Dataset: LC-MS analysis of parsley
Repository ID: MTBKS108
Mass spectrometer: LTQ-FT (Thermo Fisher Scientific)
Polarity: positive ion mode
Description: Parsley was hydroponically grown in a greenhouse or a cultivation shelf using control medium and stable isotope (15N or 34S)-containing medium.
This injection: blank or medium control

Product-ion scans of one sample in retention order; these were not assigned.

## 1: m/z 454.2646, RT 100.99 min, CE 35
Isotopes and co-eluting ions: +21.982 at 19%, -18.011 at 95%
-----
313.823 <147>;
322.291 <118>;
340.147 <118>;
350.389 <118>;
352.152 <160>;
366.281 <176>;
393.078 <137>;
394.115 <136>;
396.383 <182>;
408.322 <345>;
409.290 <198>;
418.420 <216>;
419.155 <116>;
420.161 <119>;
423.186 <847>;
435.707 <400>;
436.399 <999>;
437.225 <377>
-----

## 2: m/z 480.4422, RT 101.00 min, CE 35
-----
295.073 <121>;
307.346 <95>;
365.255 <75>;
392.177 <169>;
394.711 <83>;
404.445 <75>;
406.290 <73>;
420.230 <158>;
421.115 <82>;
422.252 <137>;
423.498 <121>;
434.822 <79>;
444.192 <104>;
445.323 <150>;
448.252 <81>;
449.372 <84>;
462.393 <999>;
463.268 <332>
-----

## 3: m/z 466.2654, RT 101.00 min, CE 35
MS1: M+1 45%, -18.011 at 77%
-----
226.846 <87>;
350.280 <96>;
366.293 <129>;
376.695 <93>;
378.255 <158>;
379.772 <95>;
392.324 <150>;
403.019 <129>;
405.426 <233>;
406.285 <367>;
408.167 <368>;
420.237 <143>;
421.365 <136>;
430.356 <231>;
431.297 <178>;
447.472 <242>;
448.298 <999>;
449.185 <332>
-----

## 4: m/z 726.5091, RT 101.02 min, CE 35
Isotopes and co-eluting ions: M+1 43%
-----
306.801 <197>;
421.042 <345>;
503.606 <143>;
580.726 <133>;
587.262 <157>;
588.397 <162>;
596.952 <186>;
597.659 <459>;
645.425 <169>;
652.497 <229>;
681.429 <161>;
690.928 <197>;
691.623 <138>;
695.016 <394>;
695.696 <298>;
707.630 <378>;
708.653 <999>;
709.471 <718>
-----

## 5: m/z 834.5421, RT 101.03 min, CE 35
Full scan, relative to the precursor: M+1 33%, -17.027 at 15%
-----
313.343 <752>;
335.332 <622>;
353.293 <79>;
539.274 <451>;
561.372 <288>;
573.445 <866>;
591.258 <999>;
603.296 <89>;
608.439 <66>;
702.555 <74>;
745.240 <138>;
763.508 <115>;
774.665 <113>;
781.496 <208>;
799.235 <481>;
815.617 <134>;
816.851 <736>;
817.545 <886>
-----

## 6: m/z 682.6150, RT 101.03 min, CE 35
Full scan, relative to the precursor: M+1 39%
-----
411.180 <193>;
436.952 <166>;
480.265 <171>;
539.223 <114>;
546.954 <208>;
550.602 <141>;
552.399 <155>;
565.341 <247>;
587.363 <198>;
604.894 <238>;
622.241 <156>;
625.534 <132>;
629.080 <168>;
631.324 <117>;
646.683 <112>;
647.436 <206>;
664.446 <999>;
665.363 <373>
-----

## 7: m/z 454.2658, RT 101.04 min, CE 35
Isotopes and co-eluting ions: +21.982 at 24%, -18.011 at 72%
-----
282.169 <98>;
294.089 <78>;
321.228 <112>;
325.249 <88>;
336.384 <80>;
365.118 <97>;
366.213 <159>;
380.389 <86>;
394.360 <244>;
405.282 <100>;
409.335 <160>;
418.162 <239>;
419.063 <183>;
423.285 <562>;
426.243 <118>;
435.656 <100>;
436.328 <999>;
437.190 <228>
-----

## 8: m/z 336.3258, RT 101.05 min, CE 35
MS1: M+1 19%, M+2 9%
-----
122.902 <76>;
146.990 <92>;
161.130 <52>;
189.197 <56>;
191.164 <59>;
195.149 <103>;
198.218 <56>;
223.246 <90>;
260.260 <127>;
275.946 <86>;
277.162 <46>;
278.287 <128>;
292.221 <52>;
301.275 <538>;
308.246 <121>;
315.885 <122>;
318.321 <554>;
319.349 <999>
-----

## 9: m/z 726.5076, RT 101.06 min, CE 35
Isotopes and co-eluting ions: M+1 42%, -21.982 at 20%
-----
407.221 <203>;
427.996 <151>;
475.027 <130>;
495.131 <126>;
496.440 <192>;
519.542 <169>;
597.353 <575>;
638.358 <187>;
641.171 <279>;
644.698 <216>;
652.249 <215>;
663.424 <126>;
677.376 <137>;
690.676 <298>;
691.287 <232>;
695.476 <239>;
708.939 <999>;
710.012 <181>
-----

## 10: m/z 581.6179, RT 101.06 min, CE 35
-----
267.021 <104>;
349.134 <103>;
351.188 <129>;
377.388 <105>;
391.211 <135>;
409.273 <125>;
423.216 <109>;
451.392 <156>;
479.262 <93>;
491.177 <91>;
493.310 <234>;
507.197 <180>;
521.350 <408>;
537.377 <113>;
545.346 <130>;
550.083 <363>;
563.297 <999>;
564.151 <251>
-----

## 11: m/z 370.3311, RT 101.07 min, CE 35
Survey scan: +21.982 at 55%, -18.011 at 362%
-----
151.942 <31>;
171.955 <13>;
187.800 <49>;
203.066 <21>;
212.097 <71>;
238.093 <16>;
266.263 <62>;
281.946 <25>;
296.198 <24>;
310.297 <17>;
312.316 <37>;
324.068 <65>;
325.703 <20>;
328.343 <28>;
334.362 <130>;
342.404 <77>;
352.310 <999>;
353.144 <26>
-----

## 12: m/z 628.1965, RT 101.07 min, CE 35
-----
287.228 <110>;
367.264 <139>;
371.745 <144>;
373.318 <108>;
374.426 <861>;
375.379 <999>;
392.128 <276>;
393.205 <677>;
527.871 <133>;
539.333 <159>;
541.440 <106>;
567.401 <285>;
569.484 <154>;
581.540 <103>;
583.479 <114>;
591.439 <105>;
609.702 <288>;
610.704 <337>
-----

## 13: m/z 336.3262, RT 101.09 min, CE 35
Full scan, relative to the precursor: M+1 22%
-----
98.987 <38>;
108.953 <52>;
120.905 <72>;
123.126 <35>;
209.161 <47>;
210.066 <41>;
212.003 <35>;
226.141 <52>;
231.216 <60>;
234.126 <44>;
277.345 <79>;
278.214 <104>;
292.120 <36>;
301.356 <634>;
308.188 <45>;
309.317 <43>;
318.191 <305>;
319.347 <999>
-----

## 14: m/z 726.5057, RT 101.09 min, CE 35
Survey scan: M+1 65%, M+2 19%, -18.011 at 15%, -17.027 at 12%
-----
415.222 <208>;
449.133 <366>;
539.189 <257>;
586.317 <189>;
594.481 <316>;
597.598 <822>;
609.506 <242>;
647.430 <290>;
659.378 <186>;
666.348 <999>;
668.203 <180>;
676.344 <196>;
680.464 <233>;
682.495 <220>;
695.333 <476>;
707.702 <528>;
708.742 <893>;
709.456 <478>
-----

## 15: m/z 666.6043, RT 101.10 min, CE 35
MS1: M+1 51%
-----
311.322 <333>;
377.399 <115>;
383.243 <120>;
389.159 <193>;
393.390 <129>;
415.302 <130>;
437.329 <206>;
461.253 <131>;
535.381 <155>;
555.364 <165>;
565.451 <133>;
579.393 <170>;
589.451 <118>;
607.666 <425>;
609.542 <283>;
625.794 <216>;
649.468 <999>;
650.554 <128>
-----

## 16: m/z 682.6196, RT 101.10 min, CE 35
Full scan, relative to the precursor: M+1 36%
-----
366.319 <175>;
410.442 <159>;
430.289 <344>;
509.570 <187>;
534.493 <215>;
552.342 <217>;
570.237 <174>;
578.916 <208>;
605.236 <155>;
619.261 <206>;
622.253 <180>;
625.069 <165>;
633.411 <206>;
646.496 <246>;
647.662 <155>;
663.872 <162>;
664.472 <999>;
665.355 <275>
-----

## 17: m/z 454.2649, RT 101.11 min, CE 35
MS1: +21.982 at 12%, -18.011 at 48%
-----
320.348 <105>;
351.180 <121>;
352.250 <144>;
365.250 <200>;
376.775 <144>;
380.019 <120>;
381.330 <130>;
390.370 <184>;
391.468 <112>;
394.160 <356>;
396.329 <236>;
405.438 <151>;
408.452 <130>;
410.148 <135>;
418.468 <133>;
423.406 <413>;
436.476 <999>;
437.433 <302>
-----

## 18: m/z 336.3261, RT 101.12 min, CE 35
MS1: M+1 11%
-----
121.096 <38>;
122.979 <35>;
124.968 <35>;
135.079 <43>;
151.141 <58>;
156.117 <47>;
163.149 <31>;
175.127 <41>;
179.138 <40>;
212.215 <53>;
226.121 <39>;
235.172 <36>;
238.147 <33>;
277.298 <40>;
301.259 <628>;
308.250 <61>;
318.250 <331>;
319.218 <999>
-----

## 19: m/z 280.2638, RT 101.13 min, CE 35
-----
95.065 <50>;
113.983 <23>;
127.873 <38>;
135.155 <38>;
142.041 <55>;
149.090 <41>;
165.026 <123>;
169.991 <28>;
179.146 <35>;
192.086 <29>;
196.245 <23>;
210.252 <40>;
224.122 <33>;
245.237 <684>;
249.132 <28>;
262.099 <149>;
263.263 <999>;
264.914 <132>
-----

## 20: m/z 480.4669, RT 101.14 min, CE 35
-----
193.094 <119>;
278.962 <70>;
297.146 <78>;
312.362 <66>;
322.115 <91>;
336.407 <71>;
350.235 <76>;
363.089 <115>;
391.179 <66>;
405.905 <100>;
420.509 <218>;
423.019 <116>;
434.319 <81>;
437.271 <64>;
444.419 <220>;
445.403 <137>;
462.339 <999>;
463.227 <460>
-----

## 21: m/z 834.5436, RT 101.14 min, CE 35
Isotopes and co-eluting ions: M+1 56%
-----
313.264 <583>;
317.141 <124>;
330.960 <111>;
335.288 <553>;
427.411 <90>;
539.236 <312>;
561.193 <380>;
573.533 <999>;
590.710 <134>;
591.379 <938>;
604.439 <80>;
615.373 <91>;
774.105 <121>;
781.399 <341>;
798.267 <139>;
799.318 <308>;
816.623 <335>;
817.298 <990>
-----

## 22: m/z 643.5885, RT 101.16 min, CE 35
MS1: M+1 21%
-----
325.119 <161>;
330.218 <152>;
335.334 <568>;
363.419 <337>;
366.371 <151>;
439.246 <163>;
457.420 <286>;
484.557 <146>;
511.240 <208>;
513.319 <196>;
541.439 <143>;
555.240 <349>;
556.307 <259>;
583.580 <460>;
585.550 <380>;
597.547 <325>;
625.491 <999>;
626.610 <219>
-----

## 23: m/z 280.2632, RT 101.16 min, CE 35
-----
114.082 <44>;
122.989 <53>;
128.049 <44>;
133.092 <40>;
137.138 <41>;
149.154 <53>;
151.061 <54>;
164.986 <122>;
175.184 <36>;
198.180 <92>;
221.095 <48>;
222.120 <40>;
224.035 <51>;
244.765 <154>;
248.770 <38>;
262.101 <124>;
263.195 <999>;
265.143 <196>
-----

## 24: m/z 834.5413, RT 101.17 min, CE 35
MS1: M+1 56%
-----
261.271 <64>;
313.312 <318>;
335.268 <325>;
465.287 <75>;
525.264 <60>;
539.336 <258>;
561.364 <287>;
573.435 <999>;
591.065 <499>;
591.771 <138>;
618.436 <58>;
763.390 <69>;
774.672 <136>;
781.419 <147>;
798.808 <86>;
799.446 <430>;
816.647 <345>;
817.360 <881>
-----

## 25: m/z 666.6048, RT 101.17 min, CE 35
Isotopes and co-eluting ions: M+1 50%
-----
279.102 <176>;
349.318 <172>;
363.410 <160>;
435.247 <200>;
449.188 <184>;
461.298 <196>;
475.218 <180>;
495.180 <148>;
535.293 <156>;
551.542 <202>;
565.125 <210>;
579.512 <287>;
607.398 <551>;
609.464 <187>;
623.536 <257>;
625.609 <178>;
631.543 <162>;
649.484 <999>
-----

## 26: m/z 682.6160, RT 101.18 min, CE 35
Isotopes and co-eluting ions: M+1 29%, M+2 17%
-----
295.349 <157>;
347.358 <109>;
383.316 <109>;
393.013 <214>;
419.198 <168>;
429.918 <296>;
455.353 <102>;
509.796 <185>;
548.407 <167>;
569.266 <117>;
622.326 <225>;
623.255 <107>;
624.491 <106>;
626.460 <140>;
647.264 <283>;
648.394 <105>;
664.344 <999>;
665.319 <810>
-----

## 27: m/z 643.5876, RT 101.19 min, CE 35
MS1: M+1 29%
-----
297.221 <158>;
355.033 <157>;
357.365 <136>;
363.350 <246>;
365.220 <159>;
411.341 <127>;
457.257 <330>;
469.188 <133>;
475.317 <160>;
511.423 <144>;
513.297 <282>;
555.130 <151>;
555.740 <146>;
569.353 <239>;
583.351 <260>;
585.610 <327>;
625.369 <999>;
626.238 <282>
-----

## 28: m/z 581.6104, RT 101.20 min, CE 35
-----
323.093 <104>;
327.272 <90>;
349.278 <117>;
393.000 <125>;
423.445 <109>;
449.411 <117>;
451.454 <176>;
463.307 <121>;
467.291 <98>;
481.291 <107>;
493.305 <170>;
507.534 <139>;
521.345 <441>;
523.229 <223>;
535.355 <216>;
549.384 <131>;
550.429 <399>;
563.406 <999>
-----

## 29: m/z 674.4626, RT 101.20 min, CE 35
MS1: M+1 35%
-----
335.146 <141>;
351.177 <142>;
369.338 <250>;
405.369 <163>;
432.253 <144>;
527.686 <160>;
538.632 <146>;
544.953 <151>;
600.874 <540>;
614.500 <441>;
615.598 <330>;
616.566 <277>;
628.380 <138>;
638.390 <260>;
639.154 <315>;
655.639 <403>;
656.530 <999>;
657.409 <300>
-----

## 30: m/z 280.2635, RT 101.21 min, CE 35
-----
92.963 <31>;
94.962 <34>;
128.137 <32>;
135.126 <29>;
142.074 <34>;
149.113 <50>;
164.989 <156>;
179.218 <29>;
184.166 <44>;
196.118 <37>;
210.138 <45>;
220.065 <58>;
222.237 <54>;
238.210 <48>;
245.138 <669>;
262.200 <355>;
263.267 <999>;
265.129 <216>
-----

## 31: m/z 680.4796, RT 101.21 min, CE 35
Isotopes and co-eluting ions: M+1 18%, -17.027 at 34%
-----
250.271 <90>;
251.148 <82>;
506.397 <93>;
522.506 <104>;
538.136 <101>;
566.438 <80>;
577.643 <93>;
591.382 <113>;
592.686 <162>;
606.319 <118>;
620.813 <155>;
622.531 <89>;
624.489 <107>;
631.361 <137>;
634.222 <110>;
644.494 <153>;
661.466 <132>;
662.564 <999>
-----

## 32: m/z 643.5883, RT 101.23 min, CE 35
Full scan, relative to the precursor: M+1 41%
-----
265.121 <157>;
281.183 <112>;
363.268 <255>;
365.413 <114>;
457.528 <187>;
495.242 <108>;
511.300 <142>;
513.357 <164>;
541.433 <127>;
555.580 <174>;
581.009 <188>;
583.617 <315>;
585.488 <320>;
597.645 <113>;
599.468 <240>;
615.584 <102>;
625.534 <999>;
626.541 <182>
-----

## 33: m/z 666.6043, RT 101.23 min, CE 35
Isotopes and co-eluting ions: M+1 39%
-----
209.155 <86>;
311.363 <404>;
351.035 <111>;
436.651 <102>;
464.829 <150>;
478.040 <141>;
538.382 <84>;
578.422 <84>;
592.521 <99>;
606.453 <169>;
609.626 <86>;
610.548 <145>;
617.354 <262>;
622.538 <124>;
631.125 <245>;
632.144 <97>;
648.567 <999>;
649.481 <201>
-----

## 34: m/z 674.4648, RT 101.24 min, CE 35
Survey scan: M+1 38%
-----
346.286 <162>;
488.423 <144>;
545.209 <153>;
559.476 <141>;
586.489 <288>;
600.206 <174>;
611.596 <121>;
613.698 <207>;
614.457 <138>;
615.608 <306>;
616.458 <219>;
620.833 <171>;
621.473 <140>;
629.493 <204>;
639.013 <214>;
655.607 <558>;
656.372 <999>;
657.164 <435>
-----

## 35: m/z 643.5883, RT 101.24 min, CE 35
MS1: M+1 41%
-----
363.308 <425>;
401.348 <105>;
457.520 <534>;
469.258 <121>;
488.578 <125>;
514.318 <142>;
556.375 <183>;
557.585 <114>;
575.174 <149>;
583.280 <110>;
584.504 <185>;
586.290 <172>;
600.682 <113>;
608.354 <108>;
609.133 <427>;
626.531 <999>;
627.432 <279>;
628.654 <110>
-----

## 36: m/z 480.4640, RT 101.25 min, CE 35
-----
171.094 <78>;
322.103 <56>;
349.322 <60>;
352.298 <61>;
381.328 <102>;
392.434 <152>;
393.380 <60>;
418.303 <84>;
420.114 <237>;
421.203 <102>;
422.240 <133>;
423.280 <138>;
430.982 <127>;
434.295 <89>;
435.080 <118>;
444.662 <361>;
462.287 <999>;
463.248 <354>
-----

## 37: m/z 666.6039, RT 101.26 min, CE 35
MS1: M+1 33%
-----
235.139 <104>;
311.374 <999>;
389.257 <174>;
526.732 <150>;
547.640 <107>;
553.258 <151>;
554.270 <115>;
592.408 <129>;
594.262 <105>;
599.544 <141>;
604.063 <111>;
606.373 <264>;
608.558 <193>;
610.483 <122>;
630.531 <344>;
647.878 <113>;
648.559 <959>;
649.548 <256>
-----

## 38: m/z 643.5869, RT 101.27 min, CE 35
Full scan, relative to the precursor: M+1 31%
-----
295.249 <82>;
363.223 <471>;
398.452 <78>;
441.209 <87>;
454.499 <126>;
457.407 <306>;
545.359 <77>;
556.280 <201>;
570.221 <158>;
584.027 <142>;
585.624 <135>;
587.294 <107>;
595.338 <123>;
596.554 <83>;
600.588 <189>;
601.759 <158>;
626.799 <999>;
627.719 <154>
-----

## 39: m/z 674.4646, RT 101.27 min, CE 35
-----
365.264 <145>;
390.764 <144>;
411.410 <145>;
460.493 <170>;
544.834 <285>;
561.466 <197>;
573.461 <193>;
585.287 <238>;
601.201 <179>;
613.640 <247>;
614.597 <365>;
615.721 <557>;
631.665 <134>;
638.901 <227>;
639.578 <154>;
655.800 <632>;
656.563 <999>;
657.470 <188>
-----

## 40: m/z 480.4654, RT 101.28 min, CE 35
-----
140.942 <92>;
169.121 <101>;
245.814 <61>;
374.180 <72>;
375.464 <144>;
392.239 <65>;
406.305 <118>;
419.464 <80>;
420.429 <201>;
422.355 <114>;
423.306 <59>;
434.089 <76>;
435.369 <60>;
436.450 <85>;
444.478 <273>;
445.367 <199>;
462.325 <999>;
463.278 <839>
-----

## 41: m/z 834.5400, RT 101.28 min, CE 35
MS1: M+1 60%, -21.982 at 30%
-----
313.387 <999>;
337.326 <502>;
489.562 <109>;
509.262 <99>;
539.246 <636>;
562.641 <155>;
563.388 <335>;
573.434 <183>;
574.887 <288>;
575.627 <736>;
632.874 <116>;
783.338 <120>;
791.399 <97>;
792.418 <110>;
801.449 <355>;
804.652 <115>;
818.539 <192>;
819.439 <598>
-----

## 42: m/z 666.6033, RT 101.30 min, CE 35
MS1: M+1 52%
-----
281.324 <94>;
283.192 <134>;
309.253 <164>;
364.951 <163>;
380.098 <72>;
425.774 <70>;
459.492 <90>;
496.666 <117>;
591.431 <71>;
592.549 <98>;
606.489 <208>;
609.217 <186>;
610.357 <265>;
612.560 <121>;
620.252 <96>;
630.987 <223>;
648.384 <999>;
649.253 <371>
-----

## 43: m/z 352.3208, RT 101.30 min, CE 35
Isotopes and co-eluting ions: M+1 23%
-----
150.898 <33>;
182.005 <14>;
203.124 <15>;
211.920 <34>;
216.121 <18>;
229.285 <14>;
236.985 <17>;
245.888 <18>;
258.190 <25>;
276.291 <114>;
281.855 <14>;
294.205 <19>;
295.885 <78>;
306.242 <40>;
308.119 <18>;
324.186 <14>;
334.274 <999>;
335.305 <427>
-----

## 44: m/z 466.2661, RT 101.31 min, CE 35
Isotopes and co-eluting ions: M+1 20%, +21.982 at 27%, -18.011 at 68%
-----
169.072 <69>;
237.191 <78>;
277.238 <69>;
326.181 <68>;
352.087 <80>;
363.233 <70>;
364.278 <245>;
375.702 <122>;
378.324 <131>;
392.472 <97>;
404.324 <74>;
406.254 <281>;
407.973 <92>;
416.756 <70>;
420.429 <150>;
429.502 <92>;
447.340 <200>;
448.447 <999>
-----

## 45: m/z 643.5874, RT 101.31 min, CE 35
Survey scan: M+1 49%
-----
311.236 <121>;
334.281 <162>;
335.367 <241>;
363.114 <278>;
371.082 <290>;
427.163 <126>;
442.145 <111>;
457.309 <225>;
459.469 <111>;
582.391 <150>;
586.423 <321>;
587.612 <165>;
591.132 <270>;
599.200 <157>;
609.228 <333>;
612.592 <133>;
626.543 <999>;
627.508 <410>
-----

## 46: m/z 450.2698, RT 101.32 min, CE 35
-----
133.175 <76>;
291.187 <93>;
296.286 <83>;
350.279 <147>;
355.259 <116>;
359.787 <82>;
362.270 <140>;
370.385 <120>;
378.129 <86>;
390.344 <208>;
391.391 <76>;
392.298 <500>;
401.038 <190>;
403.860 <115>;
414.766 <182>;
417.909 <82>;
432.206 <999>;
433.158 <375>
-----

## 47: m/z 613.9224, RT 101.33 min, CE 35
-----
203.190 <166>;
210.930 <147>;
325.161 <232>;
351.314 <176>;
353.198 <118>;
381.129 <220>;
393.310 <116>;
401.209 <132>;
407.476 <212>;
483.533 <203>;
525.474 <259>;
539.347 <182>;
551.388 <145>;
555.371 <197>;
567.376 <153>;
581.411 <207>;
595.481 <999>;
596.414 <279>
-----

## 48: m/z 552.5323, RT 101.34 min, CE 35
-----
361.236 <117>;
394.433 <105>;
420.194 <184>;
421.357 <130>;
432.233 <138>;
464.147 <104>;
490.777 <135>;
492.206 <197>;
493.245 <244>;
494.270 <197>;
495.591 <150>;
496.379 <248>;
507.253 <195>;
516.477 <116>;
517.252 <260>;
533.771 <166>;
534.413 <999>;
535.221 <300>
-----

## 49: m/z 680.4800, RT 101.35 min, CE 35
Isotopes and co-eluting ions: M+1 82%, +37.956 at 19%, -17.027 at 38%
-----
446.266 <47>;
449.028 <51>;
464.923 <48>;
508.475 <52>;
540.732 <48>;
549.297 <57>;
566.184 <50>;
613.669 <77>;
620.295 <115>;
622.680 <74>;
624.351 <55>;
633.446 <57>;
648.289 <56>;
649.342 <70>;
661.238 <201>;
661.841 <49>;
662.502 <999>;
663.629 <55>
-----

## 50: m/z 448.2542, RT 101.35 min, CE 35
-----
127.083 <84>;
169.090 <106>;
197.136 <76>;
269.203 <140>;
326.376 <78>;
334.146 <92>;
344.841 <94>;
354.336 <85>;
359.319 <87>;
388.731 <130>;
390.470 <362>;
397.073 <160>;
404.651 <136>;
412.405 <121>;
413.064 <288>;
417.231 <123>;
430.437 <999>;
431.401 <203>
-----

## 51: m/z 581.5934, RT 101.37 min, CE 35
-----
305.101 <106>;
349.364 <135>;
395.154 <112>;
407.225 <182>;
409.191 <105>;
437.271 <110>;
463.417 <112>;
481.099 <100>;
493.267 <237>;
507.359 <343>;
519.448 <142>;
521.403 <580>;
523.293 <216>;
535.233 <195>;
545.322 <179>;
550.361 <284>;
563.377 <999>;
564.327 <322>
-----

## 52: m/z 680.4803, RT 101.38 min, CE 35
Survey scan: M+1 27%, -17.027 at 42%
-----
297.127 <46>;
433.350 <51>;
434.298 <64>;
443.522 <54>;
475.183 <41>;
510.729 <49>;
520.410 <65>;
606.474 <120>;
617.216 <77>;
620.294 <193>;
622.793 <101>;
634.178 <65>;
636.438 <85>;
644.722 <161>;
648.320 <76>;
649.471 <67>;
662.365 <999>;
663.859 <43>
-----

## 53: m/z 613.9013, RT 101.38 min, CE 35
-----
237.143 <152>;
293.133 <330>;
295.203 <222>;
307.113 <169>;
309.223 <142>;
325.031 <172>;
399.158 <131>;
441.315 <153>;
481.195 <314>;
483.339 <252>;
525.137 <128>;
553.366 <349>;
555.435 <168>;
567.313 <150>;
569.581 <221>;
570.613 <156>;
595.421 <999>;
596.446 <416>
-----

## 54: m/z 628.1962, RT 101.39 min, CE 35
-----
373.434 <186>;
374.251 <851>;
375.301 <999>;
376.234 <222>;
390.762 <137>;
392.277 <182>;
393.014 <419>;
393.982 <135>;
424.356 <140>;
459.276 <140>;
495.394 <223>;
516.344 <215>;
569.357 <189>;
583.426 <177>;
584.614 <153>;
592.392 <189>;
609.424 <757>;
610.474 <596>
-----

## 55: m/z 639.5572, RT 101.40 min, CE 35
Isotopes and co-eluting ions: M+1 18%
-----
205.170 <78>;
283.176 <87>;
335.243 <72>;
349.265 <80>;
351.261 <76>;
371.350 <221>;
387.348 <67>;
388.732 <101>;
389.388 <335>;
393.205 <72>;
407.074 <216>;
467.272 <95>;
483.538 <79>;
563.064 <79>;
579.132 <183>;
603.407 <99>;
611.576 <339>;
621.534 <999>
-----

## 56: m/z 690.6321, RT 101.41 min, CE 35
-----
267.254 <183>;
362.395 <155>;
403.141 <130>;
460.167 <165>;
462.382 <156>;
517.424 <155>;
545.392 <274>;
560.466 <174>;
588.499 <126>;
602.158 <143>;
616.448 <261>;
623.217 <141>;
630.528 <667>;
632.456 <430>;
633.543 <261>;
644.439 <406>;
672.640 <999>;
673.651 <296>
-----

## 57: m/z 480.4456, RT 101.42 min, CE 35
-----
280.338 <64>;
281.280 <65>;
312.883 <77>;
345.300 <75>;
368.105 <87>;
389.716 <69>;
392.272 <112>;
395.128 <71>;
406.247 <69>;
418.484 <139>;
420.312 <181>;
422.492 <197>;
427.010 <113>;
431.200 <71>;
434.110 <77>;
436.344 <107>;
462.303 <999>;
463.235 <477>
-----

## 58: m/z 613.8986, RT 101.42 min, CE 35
-----
254.973 <208>;
293.237 <243>;
307.295 <234>;
311.154 <345>;
367.295 <394>;
411.199 <259>;
425.422 <259>;
441.372 <190>;
465.372 <205>;
481.222 <234>;
483.339 <275>;
525.323 <270>;
539.336 <274>;
553.570 <513>;
564.210 <212>;
568.468 <294>;
595.421 <999>;
596.370 <798>
-----

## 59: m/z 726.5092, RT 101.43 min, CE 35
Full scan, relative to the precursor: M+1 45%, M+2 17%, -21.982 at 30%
-----
363.347 <284>;
366.956 <362>;
400.306 <341>;
435.339 <300>;
438.268 <279>;
491.176 <397>;
517.047 <361>;
597.417 <783>;
652.213 <323>;
659.220 <424>;
680.077 <590>;
682.773 <331>;
691.175 <536>;
695.000 <640>;
698.830 <337>;
708.086 <999>;
708.733 <707>;
709.394 <717>
-----

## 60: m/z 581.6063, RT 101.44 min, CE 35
-----
281.185 <113>;
323.391 <126>;
335.263 <135>;
353.070 <135>;
365.194 <131>;
389.256 <113>;
393.391 <224>;
407.375 <130>;
463.049 <152>;
507.329 <169>;
521.374 <342>;
523.349 <315>;
532.649 <110>;
545.243 <148>;
550.483 <328>;
562.830 <131>;
563.451 <999>;
564.246 <306>
-----

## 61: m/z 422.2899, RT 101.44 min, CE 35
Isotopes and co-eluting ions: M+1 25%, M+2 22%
-----
146.965 <85>;
157.188 <129>;
163.187 <85>;
203.005 <261>;
229.262 <96>;
296.342 <98>;
306.328 <286>;
334.143 <294>;
360.441 <191>;
363.268 <451>;
364.269 <516>;
365.245 <225>;
375.406 <322>;
378.078 <271>;
379.306 <192>;
386.197 <219>;
403.379 <466>;
404.241 <999>
-----

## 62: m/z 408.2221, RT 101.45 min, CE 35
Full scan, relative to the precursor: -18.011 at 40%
-----
149.019 <40>;
251.151 <38>;
278.340 <35>;
279.143 <53>;
281.214 <69>;
294.200 <57>;
296.182 <41>;
307.043 <39>;
320.319 <51>;
325.777 <40>;
335.270 <38>;
336.947 <40>;
348.317 <46>;
364.304 <42>;
378.331 <30>;
379.000 <45>;
389.210 <156>;
390.327 <999>
-----

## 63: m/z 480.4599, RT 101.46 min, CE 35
-----
171.000 <54>;
332.346 <49>;
337.284 <50>;
392.465 <79>;
406.435 <136>;
417.918 <61>;
419.140 <59>;
420.364 <104>;
422.464 <115>;
423.296 <113>;
434.246 <51>;
436.300 <65>;
444.249 <111>;
445.196 <87>;
445.928 <58>;
449.428 <49>;
462.456 <999>;
463.361 <282>
-----

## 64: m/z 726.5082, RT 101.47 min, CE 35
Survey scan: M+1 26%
-----
291.016 <201>;
328.307 <214>;
448.232 <207>;
477.430 <203>;
527.311 <193>;
555.812 <231>;
597.407 <674>;
606.618 <190>;
629.367 <287>;
647.575 <285>;
655.069 <232>;
659.658 <316>;
673.032 <225>;
691.253 <389>;
695.208 <550>;
707.705 <676>;
708.537 <999>;
709.281 <192>
-----

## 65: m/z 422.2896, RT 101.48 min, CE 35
-----
151.161 <59>;
209.090 <58>;
253.056 <112>;
263.017 <52>;
292.161 <112>;
294.234 <61>;
305.141 <204>;
309.252 <109>;
319.096 <85>;
334.134 <180>;
349.121 <148>;
350.283 <76>;
361.701 <49>;
363.434 <340>;
364.070 <175>;
376.367 <276>;
404.370 <999>;
405.149 <104>
-----

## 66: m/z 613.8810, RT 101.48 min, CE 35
-----
223.073 <175>;
237.183 <152>;
265.053 <168>;
309.096 <230>;
353.221 <181>;
403.741 <146>;
411.455 <225>;
413.274 <147>;
425.345 <185>;
466.814 <156>;
483.108 <221>;
525.334 <188>;
553.556 <365>;
555.454 <171>;
568.709 <169>;
578.346 <338>;
595.316 <999>;
596.089 <410>
-----

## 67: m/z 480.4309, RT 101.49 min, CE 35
-----
155.154 <94>;
177.229 <143>;
219.087 <124>;
239.284 <121>;
322.111 <87>;
350.374 <97>;
378.267 <133>;
392.427 <187>;
393.168 <136>;
406.323 <202>;
420.308 <215>;
422.246 <341>;
423.307 <107>;
434.379 <114>;
444.515 <437>;
450.139 <99>;
462.375 <999>;
463.326 <655>
-----

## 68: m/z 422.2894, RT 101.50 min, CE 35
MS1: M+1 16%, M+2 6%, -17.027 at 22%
-----
127.033 <85>;
155.079 <90>;
178.081 <55>;
208.117 <74>;
225.214 <77>;
240.277 <100>;
253.273 <163>;
306.961 <66>;
322.310 <152>;
324.340 <70>;
331.283 <151>;
334.273 <215>;
346.726 <104>;
350.175 <96>;
363.415 <195>;
364.180 <66>;
380.300 <124>;
404.485 <999>
-----

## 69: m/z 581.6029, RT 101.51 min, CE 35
-----
209.151 <108>;
277.175 <152>;
327.348 <103>;
337.202 <115>;
351.372 <178>;
393.318 <125>;
395.389 <190>;
409.311 <112>;
423.386 <117>;
463.340 <124>;
493.231 <317>;
507.562 <114>;
521.474 <430>;
523.540 <314>;
545.296 <128>;
550.322 <430>;
563.352 <999>;
564.396 <280>
-----

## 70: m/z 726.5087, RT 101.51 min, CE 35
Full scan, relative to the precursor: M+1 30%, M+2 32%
-----
365.227 <198>;
421.351 <211>;
465.229 <229>;
480.275 <224>;
482.383 <185>;
554.231 <425>;
596.326 <201>;
597.440 <480>;
638.398 <266>;
645.258 <296>;
659.253 <224>;
673.506 <441>;
680.869 <293>;
682.878 <197>;
695.205 <667>;
707.626 <249>;
708.649 <999>;
709.448 <253>
-----

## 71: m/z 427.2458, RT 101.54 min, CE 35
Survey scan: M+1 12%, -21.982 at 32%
-----
167.077 <319>;
170.927 <37>;
189.015 <104>;
301.189 <648>;
315.114 <999>;
321.000 <11>;
339.299 <13>;
354.797 <11>;
369.333 <15>;
395.315 <20>;
408.404 <66>;
409.392 <65>
-----

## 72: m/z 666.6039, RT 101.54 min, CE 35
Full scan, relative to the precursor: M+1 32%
-----
311.361 <217>;
335.035 <210>;
337.314 <139>;
363.373 <137>;
365.321 <229>;
419.446 <203>;
433.298 <150>;
435.530 <165>;
507.414 <152>;
575.238 <143>;
593.603 <211>;
605.352 <133>;
607.389 <550>;
621.411 <194>;
625.400 <232>;
631.305 <140>;
649.498 <999>;
650.456 <206>
-----

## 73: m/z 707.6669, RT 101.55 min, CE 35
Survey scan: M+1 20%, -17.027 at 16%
-----
379.208 <212>;
403.272 <211>;
519.415 <307>;
521.286 <267>;
533.546 <481>;
535.326 <255>;
547.276 <266>;
549.515 <227>;
589.294 <262>;
605.241 <225>;
619.655 <209>;
647.119 <330>;
647.756 <682>;
649.416 <552>;
661.584 <227>;
671.456 <455>;
675.412 <305>;
689.440 <999>
-----

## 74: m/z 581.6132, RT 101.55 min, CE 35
-----
305.067 <97>;
335.206 <107>;
337.304 <100>;
393.158 <159>;
407.338 <101>;
409.347 <148>;
423.249 <90>;
451.404 <140>;
465.455 <104>;
493.381 <187>;
507.210 <95>;
521.430 <358>;
523.409 <200>;
537.505 <101>;
550.391 <323>;
563.197 <999>;
563.835 <123>;
564.439 <218>
-----
